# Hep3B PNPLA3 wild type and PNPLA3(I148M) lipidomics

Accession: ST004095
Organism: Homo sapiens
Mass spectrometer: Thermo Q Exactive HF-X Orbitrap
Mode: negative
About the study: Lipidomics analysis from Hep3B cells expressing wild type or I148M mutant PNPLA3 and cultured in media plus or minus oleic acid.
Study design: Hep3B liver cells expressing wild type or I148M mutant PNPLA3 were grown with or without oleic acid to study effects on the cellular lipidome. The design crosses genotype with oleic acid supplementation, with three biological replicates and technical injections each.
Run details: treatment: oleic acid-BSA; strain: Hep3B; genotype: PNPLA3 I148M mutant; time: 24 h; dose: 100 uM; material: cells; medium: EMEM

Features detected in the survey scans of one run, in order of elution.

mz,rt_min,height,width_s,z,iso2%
1506.0543,11.98,6.3e4,5,-,-
764.9014,11.98,5.8e4,6,-,-
271.2279,11.98,4.8e4,17,-,-
922.5791,12.00,2.3e5,17,-,-
762.5998,12.00,2.2e5,25,1,73
439.4155,12.00,1.8e5,54,-,-
900.4981,12.00,1.7e5,7,1,-
1536.1067,12.00,1.1e5,17,1,-
742.6325,12.00,9.8e4,30,-,-
1518.1312,12.00,9.3e4,6,1,-
876.4977,12.00,9.0e4,10,-,-
719.5861,12.00,7.7e4,17,-,-
764.1291,12.00,7.3e4,7,-,-
1550.1129,12.00,7.1e4,10,-,-
462.3222,12.00,6.5e4,17,-,-
711.6528,12.00,5.2e4,10,-,-
264.9345,12.00,3.7e4,11,-,-
955.5527,12.01,3.0e5,7,1,19
894.4818,12.01,1.3e5,8,1,-
1510.0844,12.01,1.1e5,11,1,97
770.4961,12.01,7.6e4,8,-,-
878.5133,12.01,6.0e4,11,-,-
1532.0662,12.02,1.1e5,8,1,-
1530.0506,12.02,1.1e5,3,-,-
934.6474,12.02,7.5e4,7,-,-
1576.1295,12.02,6.4e4,10,-,-
1653.0980,12.02,6.2e4,3,-,-
672.4977,12.04,1.2e5,11,-,-
555.4981,12.04,5.2e4,10,-,-
468.4504,12.04,4.4e4,13,-,-
884.5640,12.05,2.8e5,25,-,-
819.5864,12.05,2.2e5,17,-,-
756.5553,12.05,1.9e5,13,-,-
952.5507,12.05,6.4e4,26,-,-
280.9829,12.05,6.2e4,33,-,-
1656.1156,12.05,5.9e4,4,-,-
772.5273,12.05,5.8e4,4,-,-
795.5805,12.05,5.1e4,7,-,-
748.6153,12.05,5.1e4,25,-,-
312.1715,12.05,4.9e4,8,-,-
760.5514,12.07,2.2e5,20,-,-
736.5505,12.07,1.7e5,16,-,-
896.4960,12.07,1.5e5,8,-,-
735.5819,12.07,1.4e5,29,-,-
715.6123,12.07,6.8e4,33,-,-
831.6477,12.07,6.7e4,24,-,-
786.5689,12.07,5.8e4,5,-,-
902.5141,12.08,1.8e5,9,1,-
1534.0808,12.08,8.6e4,5,1,-
1513.1040,12.08,6.9e4,10,-,-
482.3359,12.08,6.5e4,24,-,-
964.4850,12.08,5.5e4,10,-,-
299.2589,12.08,4.4e4,23,-,-
836.5822,12.10,2.6e5,23,-,-
796.5116,12.10,2.4e5,9,1,-
862.5972,12.10,9.5e4,28,-,-
946.5341,12.10,5.9e4,13,-,-
732.5397,12.10,5.1e4,5,-,-
757.6464,12.11,3.2e5,10,-,-
864.4985,12.11,7.7e4,10,-,-
681.6151,12.11,4.7e4,19,-,-
825.6336,12.13,2.6e5,10,1,-
440.4190,12.13,7.0e4,34,-,-
858.4830,12.13,6.3e4,5,-,-
837.5856,12.14,1.5e5,16,-,-
737.5524,12.14,6.7e4,20,-,-
302.8287,12.14,5.8e4,14,-,-
583.2530,12.14,5.6e4,3,-,-
668.5476,12.16,3.3e5,9,1,-
696.4882,12.16,3.2e5,8,1,-
758.6501,12.16,1.8e5,9,1,-
882.4813,12.16,9.0e4,7,-,-
474.2861,12.16,6.1e4,16,-,-
650.1895,12.16,6.1e4,6,-,-
774.6400,12.16,5.2e4,12,-,-
304.9139,12.16,5.0e4,23,-,-
655.3607,12.16,4.8e4,8,-,-
723.6264,12.16,4.3e4,12,-,-
271.1914,12.16,3.7e4,11,-,-
861.5503,12.17,2.3e5,7,1,29
888.4984,12.17,1.5e5,7,1,-
586.6282,12.17,1.3e5,7,-,-
578.4355,12.17,1.2e5,3,-,-
582.7597,12.17,1.2e5,7,-,-
1120.0225,12.17,1.0e5,5,1,-
236.1052,12.17,9.5e4,46,-,-
608.5065,12.17,8.6e4,7,-,-
626.5370,12.17,8.5e4,9,-,-
737.6785,12.17,8.2e4,8,-,-
816.5093,12.17,8.1e4,5,-,-
1275.7938,12.17,7.0e4,3,-,-
621.5210,12.17,7.0e4,7,-,-
239.0922,12.17,6.2e4,32,-,-
956.4856,12.17,6.2e4,4,-,-
795.5877,12.17,6.0e4,16,-,-
868.5977,12.17,5.9e4,16,-,-
645.6894,12.17,5.6e4,7,-,-
840.6191,12.17,5.5e4,13,-,-
950.4695,12.17,5.3e4,5,-,-
735.5196,12.18,2.1e5,7,1,-
